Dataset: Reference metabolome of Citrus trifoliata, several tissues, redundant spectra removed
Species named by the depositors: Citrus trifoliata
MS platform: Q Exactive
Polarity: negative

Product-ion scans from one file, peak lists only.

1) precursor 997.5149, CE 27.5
strong (>30%): 483.2019 439.2119
medium (5-30%): 484.2055 440.2157 397.2017 395.2226 353.2122 111.0076 83.0125
weak (<5%): 411.2153 379.1903 369.2070 335.2014

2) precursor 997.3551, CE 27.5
strong (>30%): 579.1714 373.1863 271.0610 151.0027 101.0232 71.0125
medium (5-30%): 580.1736 459.1150 331.1761 313.1647 161.0446 149.0448 119.0490 119.0340 113.0232 107.0127 89.0231 85.0282 83.0126 73.0281
weak (<5%): 143.0338 131.0339

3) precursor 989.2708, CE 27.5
strong (>30%): 989.2692 269.0453 268.0375 190.0263
medium (5-30%): 783.2157 765.2048 283.0611 270.0493 223.0608 209.0449 205.0500 191.0341 176.0107 175.0028 164.0469 150.0313 149.0235 121.0284 117.0334
weak (<5%): 148.0153 119.0126 71.0125

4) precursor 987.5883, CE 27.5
strong (>30%): 397.1345 311.2225
medium (5-30%): 415.1452 312.2260 293.2120 277.2170 211.1333 197.1175 101.0231 89.0232 71.0125
weak (<5%): 235.0819 199.1332 129.0911 113.0233

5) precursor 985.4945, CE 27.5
strong (>30%): 307.1913 289.1808 209.1176
medium (5-30%): 398.1366 397.1356 308.1955 290.1842 245.1906 225.1123 207.1022 191.1433 185.1176 163.1118 137.0962 125.0961 123.0441 97.0645 97.0282 83.0125 81.0333
weak (<5%): 210.1218 191.1068

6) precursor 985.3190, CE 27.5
strong (>30%): 593.1509 413.0875 293.0454
medium (5-30%): 594.1541 311.0562 294.0490 175.0027 117.0333
weak (<5%): 173.0234 71.0125

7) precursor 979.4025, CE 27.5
strong (>30%): 241.1441
medium (5-30%): 445.2075 153.0911 138.0676 69.0332
weak (<5%): 242.1475 223.1335 205.1228 101.0232 73.0282 71.0125

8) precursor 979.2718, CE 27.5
strong (>30%): 593.1507 293.0454
medium (5-30%): 594.1542 413.0875 71.0125
weak (<5%): 385.1137 311.0557 294.0492 175.0028 101.0232 89.0232

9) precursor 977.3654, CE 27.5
strong (>30%): 245.0815
medium (5-30%): 227.0708 206.0213 174.0313
weak (<5%): 246.0848 175.0391

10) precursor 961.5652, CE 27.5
strong (>30%): 445.2357 277.2169
medium (5-30%): 278.2207 78.9577
weak (<5%): 446.2398 185.0213 110.9842

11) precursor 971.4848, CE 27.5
strong (>30%): 441.2490 101.0232 71.0125
medium (5-30%): 442.2530 399.2376 179.0551 161.0448 149.0443 143.0337 119.0338 113.0231 89.0232 85.0281 83.0124 73.0282
weak (<5%): 400.2399 221.0651 203.0550 125.0235 95.0126 72.9920

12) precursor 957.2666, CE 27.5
strong (>30%): 121.0284 113.0597
medium (5-30%): 321.0978 217.0864
weak (<5%): 279.0872 277.1081 135.0443 83.0490

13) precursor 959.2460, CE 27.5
strong (>30%): 205.0346 163.0391 119.0491 111.0076
medium (5-30%): 173.0083 169.0133 154.9976 143.0340 72.9917
weak (<5%): 607.1651 164.0425 97.0283 73.0282

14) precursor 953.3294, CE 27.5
strong (>30%): 485.1663 323.1135 221.0449 203.0342 177.0549 149.0234
medium (5-30%): 953.3261 791.2802 324.1165 279.1237 201.0188 176.0471 161.0234 71.0125
weak (<5%): 486.1695 347.1124 245.0450 220.0371 188.0112 175.0392 108.0205 85.0282

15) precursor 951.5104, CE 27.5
strong (>30%): 245.0818
medium (5-30%): 951.5098 561.3400 501.3233 347.1508 245.0582 227.0704 187.0399 175.0387 145.0287 116.9277 78.9576
weak (<5%): 902.2043 837.4631 751.3975 509.2109 265.7234 263.0894 119.0483 96.9587 89.9106 87.0074

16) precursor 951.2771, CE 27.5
strong (>30%): 211.1333 193.1226
medium (5-30%): 609.1431 297.1343 283.0241 253.1441 235.1334 191.1066 177.0912 167.1070 163.1119 153.0910 149.0960 137.0962 135.0805 111.0439 109.0647 85.0281
weak (<5%): 285.0401 255.0292 217.1226 194.1266

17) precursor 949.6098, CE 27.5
strong (>30%): 397.1347 295.2277 255.2327
medium (5-30%): 653.3746 415.1455 296.2312 277.2171 235.0818 195.1383 113.0233 101.0232 89.0232 71.0126
weak (<5%): 398.1375 125.0233 119.0338 85.0281

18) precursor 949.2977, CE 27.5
strong (>30%): 281.1393 237.1492 87.0439
medium (5-30%): 623.1613 315.0506 239.1285 195.1383 165.1276 153.0912 137.0961 113.0596 97.0646 83.0489
weak (<5%): 429.2122 314.0427 300.0273 299.0193 271.0247 238.1524 219.1385 71.0126

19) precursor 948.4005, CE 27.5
strong (>30%): 397.1335 278.2213 277.2177 197.1174
medium (5-30%): 765.2142 491.9350 471.7733 415.1462 198.1196 166.0131 93.9328 89.0232 71.0122

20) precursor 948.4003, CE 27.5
strong (>30%): 245.9044 211.1084 210.7742 158.8132

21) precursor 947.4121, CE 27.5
strong (>30%): 429.2126 225.1489
medium (5-30%): 430.2158 387.2021 369.1917 226.1525 207.1382 203.0553 189.1273 167.1433 161.0446 151.1118 113.0233 101.0232 89.0230 85.0282 73.0281 71.0125
weak (<5%): 195.1385 165.1275 137.0965 83.0125

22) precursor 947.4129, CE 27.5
strong (>30%): 429.2125 225.1490 153.0911 71.0125
medium (5-30%): 473.2027 430.2141 387.2025 369.1919 207.1381 161.0441 138.0675 113.0233 101.0231 89.0231 85.0282 83.0124 73.0282
weak (<5%): 265.0932 226.1524 163.0388 119.0491 119.0338

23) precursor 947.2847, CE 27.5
strong (>30%): 947.2812 785.2291 271.0610 151.0027 149.0234 119.0491
medium (5-30%): 786.2328 579.1711 577.1562 561.1610 433.1133 269.0453 223.0605 205.0498 190.0262 177.0183 175.0025 164.0469 145.0286 107.0127 93.0333 83.0125

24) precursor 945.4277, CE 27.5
strong (>30%): 555.2596 227.0708 101.0596
medium (5-30%): 525.2490 245.0815 183.0806
weak (<5%): 556.2624 395.1501 228.0740 209.1184 199.0757

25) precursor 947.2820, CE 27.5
strong (>30%): 947.2813 579.1709 271.0611 151.0027 119.0491
medium (5-30%): 367.1029 269.0450 227.0708 205.0499 191.0338 190.0264 185.0599 177.0185 176.0108 175.0027 165.0184 145.0284 143.0491 125.0232 107.0127 93.0333 83.0125

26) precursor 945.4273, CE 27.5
strong (>30%): 801.3503 582.4526 451.0368 413.4017 245.0819 209.1174 201.1121 119.8910 101.0594 88.9870 71.0126

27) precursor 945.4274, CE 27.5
strong (>30%): 397.1332 387.8285 319.9673 277.2169 209.1169 77.0661 76.9253

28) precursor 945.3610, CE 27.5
strong (>30%): 472.1537 471.1504 429.2127 387.2021 369.1913 265.0934 225.1492 101.0232 87.0075 71.0125
medium (5-30%): 473.1557 223.0605 164.0470 163.0393 149.0234 137.0963 119.0490 113.0232 111.0077 103.0390 85.0282 73.0282

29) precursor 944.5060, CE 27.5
strong (>30%): 917.5039 900.6443 585.6509 277.2187 209.1181 116.9268 111.0714 71.0129

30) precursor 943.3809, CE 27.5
strong (>30%): 161.0446 113.0232 101.0232 83.0125 73.0282 71.0125
medium (5-30%): 221.0659 203.0554 149.0445 143.0340 131.0339 119.0338 89.0231 85.0282
weak (<5%): 155.0340 125.0232 72.9918

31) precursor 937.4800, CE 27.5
strong (>30%): 849.4996 807.4988 747.4666 113.0232 101.0234 85.0282 71.0124
medium (5-30%): 893.4421 789.4748 765.4805 748.4550 205.0501 190.0259 161.0448 119.0490 99.0074 96.9587 95.0126 93.0331 87.0073 83.0126 73.0281

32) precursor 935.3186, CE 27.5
strong (>30%): 283.1550 241.1441
medium (5-30%): 607.1667 299.0561 223.1335 195.1384 163.1119
weak (<5%): 284.0326 242.1477 179.1433 83.0489

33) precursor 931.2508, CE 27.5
strong (>30%): 163.0391 119.0491
medium (5-30%): 169.0133 143.0340 111.0076
weak (<5%): 164.0425 97.0283

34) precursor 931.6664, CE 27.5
strong (>30%): 277.2169
medium (5-30%): 278.2206

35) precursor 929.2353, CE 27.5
strong (>30%): 163.0392 119.0491
medium (5-30%): 169.0133 143.0340 111.0076
weak (<5%): 97.0283 73.0282

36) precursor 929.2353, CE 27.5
strong (>30%): 205.0346 163.0391 119.0491 111.0076
medium (5-30%): 173.0083 169.0133 143.0340 72.9918
weak (<5%): 164.0426 154.9976 97.0284

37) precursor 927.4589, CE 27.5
strong (>30%): 927.4594 113.0233 85.0282 71.0125
medium (5-30%): 161.0446 95.0126 89.0231
weak (<5%): 143.0341

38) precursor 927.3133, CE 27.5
strong (>30%): 579.1712 151.0027 101.0232 73.0281 71.0125
medium (5-30%): 580.1741 459.1154 271.0610 161.0446 149.0446 119.0491 113.0233 107.0127 89.0231 83.0125
weak (<5%): 221.0662 143.0338 131.0340 125.0233 119.0343 85.0281 65.0020

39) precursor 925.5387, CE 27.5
strong (>30%): 451.3287 429.2127 225.1476
medium (5-30%): 452.3322 430.2166 387.2030 369.1915 161.0448 113.0233 101.0231 89.0232 85.0282 83.0489 73.0282 71.0125
weak (<5%): 433.3175 207.1381 189.1277 167.0340 153.0909 83.0125 81.0333

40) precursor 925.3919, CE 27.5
strong (>30%): 241.1441
medium (5-30%): 445.2076 391.1974 385.1864 242.1474 153.0911 138.0675 113.0234 101.0232 73.0282 71.0125 69.0332
weak (<5%): 223.1334 205.1231 161.0445 89.0231 85.0282 83.0126

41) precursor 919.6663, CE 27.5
strong (>30%): 265.2171
medium (5-30%): 266.2203

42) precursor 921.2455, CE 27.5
strong (>30%): 593.1505 413.0874 327.0870 293.0453
medium (5-30%): 594.1534 311.0559 294.0489 265.0867 239.1646 175.0027 173.0234 163.0392 143.0491 119.0491 117.0334 93.0333 71.0125
weak (<5%): 328.0902 283.1552 237.0919 131.0492 101.0232

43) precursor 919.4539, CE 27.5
strong (>30%): 415.2335 373.2227 101.0232 71.0125
medium (5-30%): 416.2371 355.2130 161.0445 113.0233 99.0075 85.0282 83.0125 73.0281
weak (<5%): 875.4669 95.0126 89.0232

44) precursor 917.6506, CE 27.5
strong (>30%): 263.2013
medium (5-30%): 595.4001 264.2047 147.0805
weak (<5%): 653.4442

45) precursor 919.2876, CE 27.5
strong (>30%): 593.1505 281.1392 237.1491 87.0438
medium (5-30%): 285.0399 284.0325 255.0296 239.1285 238.1523 195.1382 153.0912 137.0961 113.0596 97.0646 83.0489
weak (<5%): 594.1536 227.0344 219.1383 165.1275

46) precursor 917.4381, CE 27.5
strong (>30%): 415.2336 161.0445 113.0233 101.0231 73.0282 71.0125
medium (5-30%): 577.1587 416.2376 373.2229 269.0455 221.0660 149.0444 143.0336 131.0339 119.0341 89.0231 85.0282 83.0125
weak (<5%): 125.0233 99.0074 95.0125 72.9917

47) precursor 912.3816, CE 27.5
strong (>30%): 587.2495 543.2600 324.1241 266.0456 101.0596
medium (5-30%): 544.2647 325.1276 309.1004 267.0484 254.0456 241.0372 111.0075 67.0176
weak (<5%): 588.2527 499.2704 459.2031 68.9970

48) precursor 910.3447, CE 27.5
strong (>30%): 637.2486
medium (5-30%): 638.2505 605.2192 535.1808 476.1674
weak (<5%): 517.2230 491.1901 477.1739 272.0878 128.0345

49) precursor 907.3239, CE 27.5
strong (>30%): 283.1548 241.1441
medium (5-30%): 242.1474 223.1334 195.1383 163.1120
weak (<5%): 579.1710 284.1585 179.1432 97.0646 83.0489

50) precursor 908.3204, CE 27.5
strong (>30%): 150.0551
medium (5-30%): 245.0816 106.0651
weak (<5%): 101.0233 73.0282 71.0125

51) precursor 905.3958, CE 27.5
strong (>30%): 515.2281 201.0549
medium (5-30%): 743.3066 516.2308 497.2180 347.1481 245.0809 227.0708 175.0392
weak (<5%): 498.2229 455.2069 385.2374 323.1289 297.1507 259.0980 229.0865 174.0313 71.0125

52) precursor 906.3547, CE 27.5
strong (>30%): 246.0852 245.0814
medium (5-30%): 516.2285 515.2236 397.1356 279.2329 247.0870 227.0702 209.1174 206.0229 201.1121 187.0393
weak (<5%): 891.1316 429.1927 419.4457 411.7321 304.2840 207.0262 174.0316 168.1256 71.0123

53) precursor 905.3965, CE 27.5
strong (>30%): 245.0815
medium (5-30%): 515.2285 295.2277 246.0851 227.0708 174.0314
weak (<5%): 206.0206 175.0391

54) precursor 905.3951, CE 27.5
strong (>30%): 515.2276
medium (5-30%): 743.3024 516.2349 497.2169 397.1360 347.1495 323.1282 294.2160 293.2117 279.2320 275.2013 245.0819 227.0706 209.1176 201.1119 201.0551 71.0126
weak (<5%): 246.0844 206.0210 201.1286 175.0382 89.0231

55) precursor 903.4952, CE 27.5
strong (>30%): 397.1349 277.2170 209.1176 201.1125 71.0125
medium (5-30%): 903.4857 415.1443 379.1240 278.2205 235.0811 227.1283 225.1118 179.0550 163.1116 161.0442 127.1116 125.0232 113.0231 101.0232 97.0281 89.0231 85.0282

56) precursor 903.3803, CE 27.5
strong (>30%): 513.2127 245.0815
medium (5-30%): 495.2019 453.1894 263.0923 227.0707 206.0208 175.0388 174.0313
weak (<5%): 741.2900 514.2159 293.2120 246.0848

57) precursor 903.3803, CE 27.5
strong (>30%): 577.1982 559.1870 71.0124
medium (5-30%): 843.4560 560.1895 498.0494 397.1371 337.3155 303.8188 283.2639 221.0648 179.0554 119.0335 113.0232 101.0231 89.0231 87.0076 85.0286 82.8984 78.9576

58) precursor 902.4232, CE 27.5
strong (>30%): 812.9438 560.1967 209.1183 116.9275 96.9588
medium (5-30%): 653.1346 561.6480 296.2379 292.3011 280.0826 155.8831 137.8310 125.1395 79.9559 71.0122

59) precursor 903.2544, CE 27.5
strong (>30%): 577.1555 269.0453
medium (5-30%): 859.4373 681.1823 578.1589 301.0344 300.0256 299.0195 271.0249 270.0486 268.0373
weak (<5%): 151.0031 137.0235 136.0521 71.0126

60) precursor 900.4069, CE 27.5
strong (>30%): 562.1954 561.1941 560.1904 431.4976 415.9149 397.1322 277.2180 179.0559 113.9531 113.0234 101.0231 89.0231 71.0125 62.9840
medium (5-30%): 75.0851

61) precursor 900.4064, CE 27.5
strong (>30%): 562.1924 561.1912 397.1315 360.4199 341.2321 291.1955 246.7726 211.1333 209.1166 178.2058 162.9440 101.0232 99.0083 97.0276 96.9588 89.0230 71.0126

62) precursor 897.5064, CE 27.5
strong (>30%): 397.1346 255.2327 171.1018 71.0125
medium (5-30%): 897.5018 861.4868 415.1482 379.1233 235.0815 225.1125 207.1019 201.1126 199.0969 125.0234 119.0338 113.0232 109.0643 101.0232 97.0280 89.0232 87.0074 85.0282

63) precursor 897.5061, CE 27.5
strong (>30%): 397.1349 255.2326 171.1018 71.0125
medium (5-30%): 897.5074 861.4860 415.1461 379.1255 225.1126 207.1017 201.1127 199.0969 125.0235 113.0233 101.0231 89.0230
weak (<5%): 235.0819 119.0337 109.0647 97.0284 87.0075 85.0283
